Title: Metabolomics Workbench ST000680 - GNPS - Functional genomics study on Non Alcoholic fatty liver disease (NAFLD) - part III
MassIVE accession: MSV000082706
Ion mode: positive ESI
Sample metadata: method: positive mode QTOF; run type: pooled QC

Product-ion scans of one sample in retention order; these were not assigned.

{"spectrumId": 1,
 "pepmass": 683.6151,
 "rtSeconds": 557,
 "peak_list": [[147.1164, 265], [279.2335, 272], [367.3359, 2170], [368.3371, 3381], [369.3513, 7250], [370.3549, 9999], [648.5771, 4851], [665.6089, 255], [666.4539, 431], [683.6227, 6264]]}

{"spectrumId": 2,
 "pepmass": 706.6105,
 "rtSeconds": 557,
 "peak_list": [[217.1973, 327], [247.2375, 377], [287.2710, 432], [303.2316, 857], [367.3392, 2588], [369.3505, 9999], [671.5747, 4814], [689.6592, 699], [689.6906, 256], [706.6054, 4345]]}

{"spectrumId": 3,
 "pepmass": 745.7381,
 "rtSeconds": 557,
 "peak_list": [[88.1122, 405], [184.0868, 364], [261.2286, 379], [319.2243, 479], [517.4304, 305], [604.5491, 577], [685.4131, 263], [685.6302, 263], [687.5671, 9999], [745.7283, 1426]]}

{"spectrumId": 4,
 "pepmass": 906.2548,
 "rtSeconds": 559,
 "peak_list": [[207.0309, 176], [221.0835, 500], [281.0508, 571], [295.1010, 184], [341.0166, 709], [355.0692, 1662], [429.0877, 2500], [503.1040, 265], [889.2296, 215], [906.2548, 9999]]}

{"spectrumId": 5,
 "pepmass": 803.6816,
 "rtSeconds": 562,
 "peak_list": [[59.0627, 514], [413.2645, 8959], [743.4626, 483], [743.6401, 343], [785.6700, 194], [785.7206, 208], [803.6797, 9999]]}

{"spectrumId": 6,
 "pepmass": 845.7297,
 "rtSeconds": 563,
 "peak_list": [[277.2151, 1292], [473.3213, 702], [551.5054, 5728], [589.4796, 9999], [687.5611, 912], [725.6380, 652], [743.6112, 1264], [758.5719, 3221], [803.6666, 643], [828.7448, 885]]}

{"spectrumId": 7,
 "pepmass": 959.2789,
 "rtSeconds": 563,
 "peak_list": [[88.1143, 625], [301.1402, 561], [647.4977, 725], [663.4473, 2237], [664.4578, 4578], [680.4759, 718], [680.6223, 1108], [681.4850, 1335], [681.6127, 756], [959.2781, 9999]]}

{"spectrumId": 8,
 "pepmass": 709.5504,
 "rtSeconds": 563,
 "peak_list": [[243.2175, 80], [295.2228, 217], [341.2087, 892], [367.3395, 125], [368.3387, 447], [369.3515, 1274], [370.3560, 1660], [664.4474, 149], [674.5864, 1697], [709.5483, 9999]]}

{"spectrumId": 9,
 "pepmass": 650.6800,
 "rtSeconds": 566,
 "peak_list": [[264.2705, 402], [282.3147, 1306], [296.3308, 217], [300.3236, 360], [368.3839, 846], [382.3988, 240], [614.6105, 364], [632.6622, 2951], [633.6354, 1063], [650.6775, 9999]]}

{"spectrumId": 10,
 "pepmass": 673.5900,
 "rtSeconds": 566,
 "peak_list": [[133.1013, 207], [135.1175, 243], [147.1169, 324], [161.1306, 232], [243.2075, 272], [257.2353, 261], [305.2476, 937], [367.3328, 1008], [369.3508, 7738], [673.5928, 9999]]}

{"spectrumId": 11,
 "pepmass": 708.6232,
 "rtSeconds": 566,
 "peak_list": [[295.2274, 754], [367.3364, 582], [369.3486, 5405], [495.2622, 476], [551.3145, 492], [663.4473, 2075], [673.5903, 2290], [691.6810, 750], [706.3636, 530], [708.6249, 9999]]}

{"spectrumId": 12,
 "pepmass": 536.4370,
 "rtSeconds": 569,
 "peak_list": [[173.1316, 562], [199.1498, 536], [209.1291, 549], [275.1856, 630], [281.0536, 1772], [295.2432, 815], [415.0303, 2719], [444.3630, 1943], [503.1091, 3193], [536.4407, 9999]]}
